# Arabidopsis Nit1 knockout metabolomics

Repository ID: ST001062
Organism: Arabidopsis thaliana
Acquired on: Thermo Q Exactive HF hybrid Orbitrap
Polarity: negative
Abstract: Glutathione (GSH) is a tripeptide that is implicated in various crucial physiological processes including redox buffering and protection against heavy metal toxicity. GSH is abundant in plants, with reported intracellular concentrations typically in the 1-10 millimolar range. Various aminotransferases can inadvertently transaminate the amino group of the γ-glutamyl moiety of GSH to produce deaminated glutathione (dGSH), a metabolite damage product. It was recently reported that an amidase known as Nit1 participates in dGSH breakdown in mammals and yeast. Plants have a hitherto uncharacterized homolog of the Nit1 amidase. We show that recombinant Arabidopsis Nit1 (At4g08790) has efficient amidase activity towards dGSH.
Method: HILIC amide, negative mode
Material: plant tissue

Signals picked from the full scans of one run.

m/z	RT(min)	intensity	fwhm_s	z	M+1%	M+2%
78.9578	8.48	7.7e5	2	-	-	-
180.0588	8.48	7.6e5	3	-	-	-
502.1467	8.48	7.3e5	2	-	-	-
152.9948	8.48	6.1e5	2	-	-	-
457.1679	8.48	2.8e5	4	-	-	-
61.2604	8.48	2.3e6	2	-	-	-
142.9509	8.48	1.1e6	4	-	-	-
132.9860	8.48	8.7e5	5	-	-	-
99.0551	8.48	3.0e5	2	-	-	-
230.0126	8.49	4.5e6	2	-	-	-
109.0395	8.49	4.1e6	3	-	-	-
101.0708	8.49	3.3e6	3	-	-	-
125.0346	8.49	2.1e6	4	-	-	-
71.0124	8.49	1.9e6	4	-	-	-
210.0696	8.49	1.9e6	4	-	-	-
142.9492	8.49	1.9e6	2	-	-	-
147.2183	8.49	1.6e6	3	-	-	-
133.0072	8.49	1.0e6	5	-	-	-
133.0416	8.49	9.6e5	5	-	-	-
117.0181	8.49	9.6e5	3	-	-	-
659.2679	8.49	9.1e5	2	-	-	-
72.9918	8.49	9.0e5	3	-	-	-
144.5809	8.49	8.1e5	4	-	-	-
194.0486	8.49	7.5e5	3	-	-	-
211.0278	8.49	7.4e5	2	-	-	-
165.0788	8.49	6.9e5	2	-	-	-
100.9324	8.49	6.8e5	2	-	-	-
208.0573	8.49	6.5e5	3	-	-	-
204.0508	8.49	6.4e5	4	-	-	-
75.0074	8.49	6.2e5	4	-	-	-
149.0860	8.49	5.7e5	2	-	-	-
275.0885	8.49	3.8e5	2	-	-	-
149.0410	8.49	3.3e5	2	-	-	-
143.6041	8.49	2.8e5	3	-	-	-
74.0234	8.50	3.7e6	3	-	-	-
84.0442	8.50	1.6e6	3	-	-	-
329.0870	8.50	7.5e5	4	-	-	-
98.0235	8.50	2.7e6	2	-	-	-
145.5428	8.50	8.4e5	4	-	-	-
381.0790	8.52	2.0e6	2	-	-	-
84.2691	8.52	1.6e6	3	-	-	-
84.2707	8.52	6.8e5	2	-	-	-
343.0984	8.52	3.2e5	2	-	-	-
190.0351	8.52	4.9e6	3	-	-	-
187.0718	8.52	3.5e6	3	-	-	-
72.0077	8.52	3.4e6	1	-	-	-
432.1502	8.52	1.8e6	3	-	-	-
608.2050	8.52	4.6e5	2	-	-	-
421.0982	8.53	2.0e6	3	1	8	-
232.9792	8.53	8.4e5	2	-	-	-
231.0621	8.53	5.7e5	2	-	-	-
225.0038	8.53	4.0e5	2	-	-	-
366.0903	8.54	3.3e6	3	-	-	-
158.0198	8.54	2.9e6	2	-	-	-
241.0465	8.54	1.4e6	5	-	-	-
187.9412	8.54	1.3e6	6	-	-	-
87.7752	8.54	9.9e5	2	-	-	-
209.0298	8.54	8.6e5	5	-	-	-
133.0374	8.54	8.2e5	4	-	-	-
271.0573	8.54	6.7e5	5	-	-	-
227.0229	8.54	5.5e5	2	-	-	-
371.1058	8.54	4.9e5	4	-	-	-
489.1687	8.54	4.7e5	2	-	-	-
157.0609	8.54	4.6e5	1	-	-	-
90.0314	8.54	4.5e5	2	-	-	-
145.0133	8.54	4.5e5	2	-	-	-
233.0302	8.54	4.4e5	2	-	-	-
274.9728	8.54	3.3e5	3	-	-	-
359.1197	8.54	3.3e5	2	-	-	-
119.0338	8.54	3.0e5	3	-	-	-
253.0459	8.54	3.0e5	5	-	-	-
222.0333	8.54	2.8e5	3	-	-	-
276.0441	8.54	2.8e5	2	-	-	-
115.0137	8.54	4.4e6	4	1	3	-
341.0951	8.54	1.9e6	4	-	-	-
176.0435	8.54	1.8e6	3	-	-	-
238.0428	8.54	9.0e5	4	-	-	-
367.0743	8.54	6.8e5	4	-	-	-
232.9317	8.54	4.5e5	2	-	-	-
87.7769	8.54	4.4e5	3	-	-	-
361.1385	8.54	3.6e5	3	-	-	-
291.0698	8.55	1.1e6	3	-	-	-
385.1217	8.55	7.8e5	4	-	-	-
145.0941	8.55	5.2e5	2	-	-	-
383.1055	8.55	3.2e5	3	-	-	-
105.0311	8.56	4.7e5	3	-	-	-
213.0780	8.57	3.1e5	4	-	-	-
549.1386	8.57	3.0e5	3	-	-	-
235.0458	8.58	3.3e6	4	1	8	-
221.0299	8.58	3.2e6	5	-	-	-
182.9962	8.58	2.7e6	3	-	-	-
265.0566	8.58	1.6e6	6	-	-	-
373.0840	8.58	1.5e6	5	-	-	-
209.0121	8.58	1.3e6	11	-	-	-
517.1638	8.58	1.1e6	7	-	-	-
178.0430	8.58	9.9e5	7	-	-	-
103.0025	8.58	5.8e5	3	-	-	-
234.0253	8.58	5.8e5	8	-	-	-
133.0082	8.58	5.3e5	4	-	-	-
389.0579	8.58	5.0e5	5	-	-	-
455.0975	8.58	4.2e5	3	-	-	-
307.0408	8.58	4.1e5	5	-	-	-
205.0348	8.58	4.1e5	2	-	-	-
291.0360	8.58	4.1e5	3	-	-	-
331.0883	8.58	3.7e5	2	-	-	-
197.9894	8.58	3.5e5	2	-	-	-
390.0980	8.58	2.9e5	1	-	-	-
344.1099	8.58	2.8e5	2	-	-	-
353.0365	8.58	2.8e5	2	-	-	-
217.0825	8.59	3.4e5	3	-	-	-
332.0834	8.60	3.0e5	2	-	-	-
295.0670	8.60	2.7e5	2	-	-	-
87.0074	8.61	9.8e5	3	-	-	-
254.9816	8.61	8.9e5	2	-	-	-
329.0828	8.61	8.6e5	3	-	-	-
197.0546	8.61	8.0e5	2	-	-	-
224.0561	8.61	7.0e5	10	-	-	-
165.0310	8.61	6.1e5	3	-	-	-
165.0796	8.61	5.9e5	4	-	-	-
248.0233	8.61	5.1e5	3	-	-	-
277.1153	8.61	4.5e5	2	-	-	-
199.0331	8.61	4.3e5	3	-	-	-
345.0569	8.61	2.9e5	2	-	-	-
189.0874	8.61	2.9e5	4	-	-	-
285.0818	8.61	2.0e6	3	-	-	-
70.0285	8.61	1.3e6	3	-	-	-
148.0605	8.61	1.3e6	3	-	-	-
72.9918	8.61	7.5e5	3	-	-	-
207.0386	8.61	5.8e5	2	-	-	-
415.0854	8.61	4.6e5	2	-	-	-
194.0412	8.61	4.5e5	2	-	-	-
154.9976	8.61	4.1e5	3	-	-	-
388.1491	8.61	3.9e5	3	-	-	-
111.0188	8.62	2.0e6	3	-	-	-
301.0558	8.62	9.6e5	2	-	-	-
71.0237	8.62	5.6e5	3	-	-	-
96.0078	8.62	5.0e5	3	-	-	-
129.2314	8.63	6.6e5	2	-	-	-
401.1415	8.63	6.6e5	4	-	-	-
143.0453	8.63	4.7e5	3	-	-	-
86.0235	8.63	3.6e5	3	-	-	-
135.0288	8.64	4.0e6	10	-	-	-
473.1628	8.64	2.5e6	3	1	15	-
186.0514	8.64	1.7e6	2	-	-	-
163.0604	8.64	1.7e6	5	-	-	-
188.0558	8.64	1.6e6	11	-	-	-
173.0083	8.64	1.0e6	9	-	-	-
210.0697	8.64	9.8e5	2	-	-	-
130.6338	8.64	8.9e5	3	-	-	-
131.4583	8.64	8.2e5	2	-	-	-
133.0190	8.64	6.9e5	9	-	-	-
165.0774	8.64	6.0e5	5	-	-	-
132.8960	8.64	5.8e5	3	-	-	-
75.0075	8.64	5.5e5	4	-	-	-
96.9684	8.64	4.2e5	7	-	-	-
150.0221	8.64	3.2e6	2	-	-	-
108.0113	8.64	2.6e6	3	-	-	-
194.0123	8.64	2.2e6	2	-	-	-
135.0173	8.64	1.6e6	6	-	-	-
161.0559	8.64	1.4e6	3	-	-	-
194.0486	8.64	1.1e6	5	-	-	-
300.0816	8.64	1.1e6	2	-	-	-
88.9867	8.64	1.0e6	2	-	-	-
133.0071	8.64	9.0e5	6	-	-	-
132.9846	8.64	8.9e5	9	-	-	-
277.1042	8.64	8.4e5	4	-	-	-
336.0938	8.64	8.2e5	4	-	-	-
165.0020	8.64	6.6e5	2	-	-	-
223.0282	8.64	6.4e5	3	-	-	-
228.0512	8.64	6.1e5	4	-	-	-
306.0766	8.64	5.4e5	2	-	-	-
203.0192	8.64	4.8e5	2	-	-	-
161.0447	8.65	6.1e5	4	-	-	-
416.1413	8.65	3.9e5	3	-	-	-
287.0345	8.66	4.1e6	3	1	10	-
148.0572	8.66	1.2e6	3	-	-	-
105.0737	8.66	1.1e6	3	-	-	-
146.5307	8.66	1.1e6	2	-	-	-
145.5616	8.66	1.1e6	2	-	-	-
269.0241	8.66	7.8e5	2	-	-	-
598.0946	8.66	7.1e5	3	-	-	-
344.0826	8.66	6.6e5	3	-	-	-
383.1146	8.66	4.3e5	3	-	-	-
237.0437	8.66	4.1e5	1	-	-	-
315.0813	8.67	4.5e6	3	1	11	-
147.0418	8.67	4.1e6	3	-	-	-
129.0183	8.67	3.5e6	4	-	-	-
488.1625	8.67	3.3e6	3	1	17	-
275.0411	8.67	3.0e6	7	-	-	-
87.0074	8.67	2.0e6	8	-	-	-
215.0322	8.67	1.8e6	4	-	-	-
301.0202	8.67	1.5e6	3	-	-	-
331.0551	8.67	1.5e6	3	-	-	-
148.2244	8.67	1.3e6	3	-	-	-
143.9120	8.67	1.3e6	2	-	-	-
320.0990	8.67	1.1e6	2	-	-	-
175.0240	8.67	1.1e6	10	-	-	-
151.0761	8.67	8.9e5	3	-	-	-
174.0400	8.67	8.3e5	4	-	-	-
307.0406	8.67	6.2e5	2	-	-	-
114.0548	8.67	5.4e5	4	-	-	-
353.0370	8.67	5.0e5	3	-	-	-
148.0321	8.67	4.6e5	5	-	-	-
177.0353	8.67	3.1e5	5	-	-	-
274.0572	8.67	2.8e5	4	-	-	-
173.0560	8.67	4.1e6	2	-	-	-
180.9805	8.67	3.4e6	3	-	-	-
235.0458	8.67	1.7e6	9	-	-	-
158.0450	8.67	1.5e6	9	-	-	-
311.0988	8.67	1.1e6	4	-	-	-
325.1142	8.67	1.1e6	7	-	-	-
105.0181	8.67	9.4e5	4	-	-	-
99.0075	8.67	7.3e5	6	-	-	-
337.0646	8.67	6.0e5	2	-	-	-
161.0081	8.67	5.7e5	4	-	-	-
146.0785	8.68	3.2e6	3	-	-	-
316.0675	8.69	1.4e6	3	-	-	-
237.0185	8.69	1.1e6	3	-	-	-
174.0763	8.69	5.5e5	3	-	-	-
175.0604	8.69	4.6e5	13	-	-	-
183.9701	8.69	4.2e5	3	-	-	-
291.0361	8.69	4.1e5	4	-	-	-
204.0507	8.69	3.9e5	4	-	-	-
148.2258	8.69	3.6e5	2	-	-	-
321.1417	8.70	1.1e6	3	-	-	-
343.1236	8.70	8.8e5	3	-	-	-
116.0341	8.70	4.6e5	4	-	-	-
350.1094	8.70	2.8e5	2	-	-	-
113.0345	8.71	3.8e6	4	-	-	-
133.0079	8.71	4.2e5	6	-	-	-
219.0983	8.71	4.1e5	2	-	-	-
306.1420	8.71	4.0e5	2	-	-	-
193.0347	8.72	3.5e6	2	1	6	-
278.0518	8.72	2.2e6	2	1	11	-
202.0352	8.72	1.8e6	2	-	-	-
248.0775	8.72	1.7e6	2	-	-	-
283.0494	8.72	1.4e6	11	-	-	-
306.0487	8.72	1.3e6	9	-	-	-
516.2050	8.72	1.2e6	3	-	-	-
242.0516	8.72	1.2e6	3	-	-	-
241.0464	8.72	9.9e5	9	-	-	-
96.0442	8.72	9.5e5	2	-	-	-
319.0307	8.72	9.2e5	9	-	-	-
89.0344	8.72	9.0e5	2	-	-	-
111.0076	8.72	8.0e5	16	-	-	-
280.1038	8.72	7.3e5	3	-	-	-
371.1659	8.72	7.3e5	2	-	-	-
88.9868	8.72	6.9e5	2	-	-	-
218.0667	8.72	6.5e5	2	-	-	-
118.9974	8.72	6.4e5	2	-	-	-
286.1046	8.72	5.6e5	3	-	-	-
133.0190	8.72	5.6e5	5	-	-	-
85.0282	8.72	5.2e5	2	-	-	-
165.0475	8.72	4.7e5	3	-	-	-
165.0002	8.72	4.6e5	3	-	-	-
219.0507	8.72	4.3e5	3	-	-	-
165.0309	8.72	3.8e5	4	-	-	-
175.0845	8.72	3.7e5	3	-	-	-
179.9964	8.72	3.5e5	2	-	-	-
307.1147	8.72	3.4e5	2	-	-	-
239.0228	8.72	3.4e5	6	-	-	-
132.0291	8.72	3.4e5	9	-	-	-
255.0544	8.72	3.0e5	12	-	-	-
136.9903	8.72	2.8e5	9	-	-	-
142.9976	8.72	2.8e5	3	-	-	-
115.0025	8.73	4.7e6	2	1	4	-
232.0460	8.73	9.4e5	10	1	7	-
259.0660	8.73	3.2e5	3	-	-	-
389.1445	8.74	8.1e5	2	-	-	-
604.1739	8.74	3.0e5	5	-	-	-
556.1654	8.76	9.5e5	4	1	22	-
429.1047	8.76	3.4e5	3	-	-	-
115.0025	8.77	2.9e6	4	-	-	-
134.0165	8.77	2.2e6	2	-	-	-
87.0074	8.77	1.1e6	7	-	-	-
234.0618	8.77	6.5e5	4	-	-	-
477.1130	8.77	6.2e5	3	1	18	-
275.0887	8.77	4.7e5	3	-	-	-
190.0352	8.77	4.3e5	5	-	-	-
98.0235	8.77	3.1e5	5	-	-	-
172.0244	8.77	2.9e5	7	-	-	-
299.0263	8.77	2.8e5	3	-	-	-
231.0232	8.79	4.9e5	5	-	-	-
219.0983	8.79	1.3e6	3	-	-	-
311.1098	8.79	4.8e5	2	-	-	-
124.9829	8.80	2.9e6	4	-	-	-
114.0185	8.80	1.3e6	5	1	3	-
180.0586	8.80	6.2e5	5	-	-	-
165.0309	8.80	6.1e5	5	-	-	-
416.1414	8.80	5.8e5	3	1	17	-
127.0502	8.80	4.6e5	5	-	-	-
415.1573	8.80	4.2e5	4	-	-	-
305.0645	8.80	3.2e5	4	-	-	-
319.1148	8.80	3.1e5	2	-	-	-
269.0880	8.81	4.8e6	3	1	10	2
332.0836	8.81	4.7e6	4	-	-	-
483.1051	8.81	3.4e6	3	1	22	14
128.0342	8.81	2.7e6	9	-	-	-
267.0723	8.81	2.1e6	3	1	11	-
129.0182	8.81	1.6e6	3	-	-	-
101.0232	8.81	1.5e6	5	1	8	-
401.1416	8.81	1.4e6	4	1	13	-
112.9844	8.81	6.2e5	20	-	-	-
146.0641	8.81	5.6e5	5	-	-	-
113.0232	8.81	5.2e5	4	-	-	-
251.0772	8.81	3.6e5	3	-	-	-
101.0231	8.82	1.0e6	1	1	11	-
213.0781	8.82	3.7e5	4	-	-	-
135.0288	8.83	4.3e6	6	-	-	-
163.0604	8.83	3.1e6	6	1	7	-
113.0345	8.83	2.5e6	3	-	-	-
89.0231	8.83	1.7e6	3	1	2	-
150.0479	8.83	1.4e6	5	1	17	-
158.0450	8.83	1.4e6	2	-	-	-
105.0181	8.83	1.2e6	4	-	-	-
435.1358	8.83	1.1e6	4	-	-	-
133.0495	8.83	9.8e5	5	-	-	-
118.0498	8.83	8.4e5	5	-	-	-
119.0338	8.83	7.8e5	4	-	-	-
341.1089	8.83	7.6e5	5	-	-	-
473.1626	8.83	6.3e5	5	-	-	-
333.0871	8.83	5.5e5	4	-	-	-
155.0451	8.83	2.9e5	4	-	-	-
278.0883	8.83	2.8e5	6	-	-	-
195.0331	8.83	2.8e5	9	-	-	-
404.1047	8.84	3.5e6	6	1	13	4
239.0771	8.84	3.1e6	7	1	10	-
171.0055	8.84	3.0e6	4	1	4	-
387.1147	8.84	2.3e6	5	1	16	3
255.1058	8.84	2.1e6	6	1	6	-
224.0772	8.84	1.7e6	3	1	8	-
228.0358	8.84	1.1e6	6	-	-	-
100.0391	8.84	8.9e5	3	-	-	-
168.9804	8.84	7.7e5	6	-	-	-
358.1582	8.84	6.9e5	6	-	-	-
160.0606	8.84	5.2e5	4	-	-	-
75.0073	8.84	4.6e5	8	-	-	-
507.1569	8.84	4.1e5	6	1	26	-
331.0884	8.84	3.8e5	16	-	-	-
154.9975	8.84	3.5e5	9	-	-	-
195.0009	8.84	3.5e5	6	-	-	-
223.0457	8.84	3.4e5	11	-	-	-
212.0407	8.84	3.4e5	6	-	-	-
216.0234	8.84	2.9e5	8	-	-	-
175.0715	8.86	3.0e5	2	-	-	-
195.0981	8.86	3.0e5	4	-	-	-
201.1351	8.86	2.0e6	4	1	9	-
224.0676	8.86	5.4e5	4	-	-	-
199.0177	8.86	2.7e5	3	-	-	-
135.0288	8.87	1.9e6	3	-	-	-
291.0472	8.88	5.6e5	5	-	-	-
346.0559	8.89	2.4e6	4	1	11	-
165.0028	8.89	3.0e5	4	-	-	-
317.0548	8.91	3.8e6	3	1	10	4
164.0556	8.91	1.1e6	2	-	-	-
146.9649	8.91	9.7e5	6	-	-	-
250.0180	8.91	7.2e5	6	-	-	-
167.9963	8.91	3.9e5	2	-	-	-
280.0287	8.91	3.8e5	4	-	-	-
217.9914	8.91	3.2e5	6	-	-	-
195.1011	8.91	3.1e5	7	-	-	-
406.1205	8.92	2.2e6	2	1	13	4
299.0998	8.92	1.7e6	2	1	11	-
343.1246	8.92	7.0e5	3	1	11	-
509.1729	8.92	6.3e5	2	1	31	-
389.1304	8.92	4.4e5	3	1	18	-
254.0154	8.92	3.2e5	4	-	-	-
539.1835	8.92	3.1e5	2	1	20	-
115.0025	8.92	1.9e6	5	-	-	-
243.0179	8.94	2.2e6	6	1	7	4
217.0826	8.94	1.6e6	3	1	8	-
78.9577	8.95	8.4e5	2	-	-	-
469.0893	8.95	6.5e5	3	1	19	-
613.1610	8.95	4.9e5	2	1	24	-
330.0679	8.95	4.2e5	3	-	-	-
433.1200	8.95	3.9e5	5	1	17	-
76.5188	8.95	3.6e5	3	-	-	-
328.0586	8.96	3.4e5	4	1	9	-
134.0165	8.96	1.3e6	7	-	-	-
231.9315	8.96	1.1e6	13	-	-	-
474.0592	8.96	7.2e5	3	1	12	-
353.0365	8.96	3.7e5	6	-	-	-
111.0075	8.96	3.1e5	4	-	-	-
187.9411	8.96	3.1e5	13	-	-	-
221.0664	8.96	3.0e5	10	-	-	-
61.9870	8.97	4.4e6	4	-	-	-
166.9742	8.97	4.3e6	6	1	3	-
249.0550	8.97	4.1e5	3	-	-	-
115.0025	8.99	1.9e6	6	-	-	-
229.0827	8.99	3.2e5	3	-	-	-
323.0287	8.99	1.3e6	3	1	11	-
229.0116	8.99	4.2e5	5	-	-	-
363.0335	8.99	3.3e5	6	-	-	-
91.0024	9.00	1.9e6	18	-	-	-
113.0344	9.01	7.6e5	2	-	-	-
410.0609	9.02	9.6e5	3	1	14	-
485.1641	9.03	4.8e6	2	1	21	3
224.0674	9.03	1.7e6	3	1	11	-
507.1451	9.03	8.0e5	2	1	16	-
438.1367	9.03	5.8e5	3	1	15	-
